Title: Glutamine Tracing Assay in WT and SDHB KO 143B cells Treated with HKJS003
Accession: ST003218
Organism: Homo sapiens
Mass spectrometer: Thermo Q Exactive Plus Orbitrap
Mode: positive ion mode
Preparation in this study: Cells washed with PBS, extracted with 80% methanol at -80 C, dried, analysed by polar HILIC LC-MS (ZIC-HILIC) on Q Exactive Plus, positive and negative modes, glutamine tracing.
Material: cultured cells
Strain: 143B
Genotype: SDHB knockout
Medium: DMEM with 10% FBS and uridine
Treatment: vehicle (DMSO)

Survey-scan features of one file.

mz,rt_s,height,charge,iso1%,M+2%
394.353,620,5.8e4,-,-,-
287.124,620,4.3e4,-,-,-
124.059,622,3.7e4,-,-,-
210.113,622,3.4e4,-,-,-
208.982,622,3.4e4,-,-,-
263.088,623,4.6e4,-,-,-
251.201,623,4.2e4,-,-,-
230.964,623,4.1e4,-,-,-
227.201,623,3.5e4,-,-,-
137.065,623,3.4e4,-,-,-
335.932,623,3.2e4,-,-,-
182.081,623,2.7e4,-,-,-
74.061,625,4.5e5,-,-,-
262.907,625,1.4e5,-,-,-
336.140,625,1.1e5,-,-,-
298.097,625,9.8e4,-,-,-
706.225,625,8.9e4,-,-,-
706.082,625,8.4e4,-,-,-
290.146,625,5.4e4,-,-,-
243.074,625,5.2e4,-,-,-
236.957,625,4.0e4,-,-,-
174.113,625,4.0e4,-,-,-
532.440,625,2.8e4,-,-,-
244.191,625,2.6e4,-,-,-
398.169,626,1.4e5,-,-,-
291.082,626,9.0e4,-,-,-
300.984,626,5.7e4,-,-,-
91.054,626,5.5e4,-,-,-
262.140,626,4.4e4,-,-,-
120.966,626,4.0e4,-,-,-
250.094,626,3.8e4,-,-,-
139.988,626,3.5e4,-,-,-
278.995,626,2.8e4,-,-,-
121.101,626,2.5e4,-,-,-
158.986,628,7.9e4,-,-,-
380.858,628,5.9e4,-,-,-
106.053,628,5.5e4,-,-,-
746.098,628,4.8e4,-,-,-
313.064,628,3.8e4,-,-,-
205.004,628,3.5e4,-,-,-
196.133,628,2.8e4,-,-,-
214.180,628,2.7e4,-,-,-
234.077,629,1.8e5,-,-,-
278.881,629,4.0e4,-,-,-
322.874,629,3.7e4,-,-,-
84.064,629,3.4e4,-,-,-
281.939,629,3.0e4,-,-,-
358.876,631,4.8e4,-,-,-
240.925,631,4.6e4,-,-,-
72.045,631,3.6e4,-,-,-
656.162,631,3.4e4,-,-,-
149.096,631,3.1e4,-,-,-
142.142,631,2.8e4,-,-,-
340.884,631,2.7e4,-,-,-
101.060,631,2.5e4,-,-,-
164.930,632,1.3e5,-,-,-
300.892,632,9.0e4,-,-,-
336.087,632,7.3e4,-,-,-
651.146,632,5.1e4,-,-,-
645.131,632,3.9e4,-,-,-
218.984,632,3.8e4,-,-,-
331.070,632,3.7e4,-,-,-
168.978,632,3.5e4,-,-,-
198.017,632,3.4e4,-,-,-
382.866,632,3.2e4,-,-,-
394.017,632,3.2e4,-,-,-
128.082,632,2.6e4,-,-,-
335.090,633,1.1e5,-,-,-
650.148,633,5.5e4,-,-,-
74.102,633,4.2e4,-,-,-
82.014,633,3.2e4,-,-,-
216.160,633,2.9e4,-,-,-
142.948,635,4.6e5,-,-,-
156.991,635,1.8e5,-,-,-
203.007,635,1.8e5,-,-,-
484.277,635,1.5e5,1,27,-
330.073,635,1.5e5,-,-,-
183.975,635,1.1e5,-,-,-
340.081,635,7.4e4,-,-,-
278.910,635,6.5e4,-,-,-
158.922,635,5.3e4,-,-,-
188.129,635,3.6e4,-,-,-
183.102,635,3.2e4,-,-,-
133.080,635,2.8e4,-,-,-
155.107,635,2.6e4,-,-,-
326.014,635,2.6e4,-,-,-
255.232,635,2.6e4,-,-,-
220.926,636,1.1e5,-,-,-
201.973,636,5.1e4,-,-,-
70.049,636,2.8e4,-,-,-
230.175,638,4.6e4,-,-,-
198.944,638,3.2e4,-,-,-
137.082,638,3.1e4,-,-,-
123.117,638,3.0e4,-,-,-
180.904,638,2.8e4,-,-,-
149.060,638,2.4e4,-,-,-
238.038,639,1.5e5,-,-,-
708.512,639,4.1e4,-,-,-
152.082,639,3.5e4,-,-,-
97.085,639,2.6e4,-,-,-
188.176,641,1.3e5,-,-,-
91.055,641,6.8e4,-,-,-
129.139,641,3.7e4,-,-,-
111.075,641,3.5e4,-,-,-
259.191,641,3.4e4,-,-,-
429.279,641,2.5e4,-,-,-
211.133,642,3.4e4,-,-,-
146.165,644,1.5e5,-,-,-
225.173,644,1.3e5,-,-,-
310.087,644,4.3e4,-,-,-
399.145,644,4.0e4,-,-,-
121.101,644,3.3e4,-,-,-
74.077,644,2.6e4,-,-,-
277.103,645,2.4e5,1,14,-
205.155,645,1.6e5,-,-,-
641.156,645,1.6e5,1,54,-
288.134,645,6.8e4,-,-,-
283.117,645,5.3e4,-,-,-
89.108,645,4.2e4,-,-,-
760.221,645,3.9e4,-,-,-
168.102,645,3.8e4,-,-,-
444.032,645,3.5e4,-,-,-
313.321,645,3.5e4,-,-,-
251.185,645,3.4e4,-,-,-
176.103,645,2.9e4,-,-,-
117.068,645,2.6e4,-,-,-
614.158,646,4.1e5,1,47,-
616.171,646,2.2e5,-,-,-
676.092,646,2.0e5,1,49,23
640.159,646,1.6e5,-,-,-
674.097,646,1.4e5,-,-,-
680.110,646,1.2e5,-,-,-
646.173,646,9.4e4,1,62,-
671.075,646,9.2e4,-,-,-
259.093,646,9.2e4,-,-,-
635.142,646,8.6e4,-,-,-
669.079,646,7.9e4,-,-,-
645.175,646,7.0e4,-,-,-
679.111,646,6.4e4,-,-,-
310.088,646,6.3e4,-,-,-
282.120,646,6.3e4,-,-,-
309.592,646,5.2e4,-,-,-
287.137,646,4.6e4,-,-,-
309.166,646,4.2e4,-,-,-
220.133,646,3.3e4,-,-,-
138.103,646,3.1e4,-,-,-
289.131,646,3.0e4,-,-,-
182.118,646,2.4e4,-,-,-
623.194,648,4.8e5,-,-,-
622.185,648,2.6e5,-,-,-
617.168,648,2.4e5,-,-,-
675.094,648,1.9e5,-,-,-
262.051,648,1.1e5,-,-,-
681.108,648,8.7e4,-,-,-
670.078,648,8.1e4,-,-,-
682.106,648,7.0e4,-,-,-
636.140,648,6.0e4,-,-,-
158.137,648,3.6e4,-,-,-
313.176,648,3.1e4,-,-,-
289.274,648,3.1e4,-,-,-
206.152,649,2.9e5,2,27,-
263.087,649,2.7e5,-,-,-
152.071,649,4.2e4,-,-,-
114.055,649,4.1e4,-,-,-
245.077,651,1.2e5,-,-,-
285.070,651,3.3e4,-,-,-
273.115,651,2.8e4,-,-,-
254.082,652,8.3e4,-,-,-
268.104,652,4.7e4,-,-,-
316.101,652,4.2e4,-,-,-
236.165,652,3.9e4,-,-,-
269.101,652,3.5e4,-,-,-
212.085,652,3.5e4,-,-,-
137.059,652,3.4e4,-,-,-
547.972,654,2.8e5,1,26,19
259.021,654,1.7e5,-,-,-
253.085,654,7.7e4,-,-,-
277.032,654,5.5e4,-,-,-
258.096,654,4.6e4,-,-,-
94.046,654,4.3e4,-,-,-
322.090,654,4.3e4,-,-,-
142.939,655,1.1e5,-,-,-
506.945,655,1.1e5,1,29,-
523.972,655,1.0e5,-,-,-
271.054,655,9.8e4,-,-,-
166.015,655,7.5e4,-,-,-
250.069,655,6.3e4,-,-,-
299.014,655,6.1e4,-,-,-
130.164,655,4.4e4,-,-,-
149.060,655,4.0e4,-,-,-
244.024,655,3.6e4,-,-,-
140.011,655,3.3e4,-,-,-
488.983,655,3.1e4,-,-,-
237.185,655,3.0e4,-,-,-
530.034,657,3.2e5,1,13,-
257.153,657,4.1e4,-,-,-
604.923,657,3.9e4,-,-,-
522.932,657,3.0e4,-,-,-
561.969,657,3.0e4,-,-,-
506.959,658,3.2e5,1,13,-
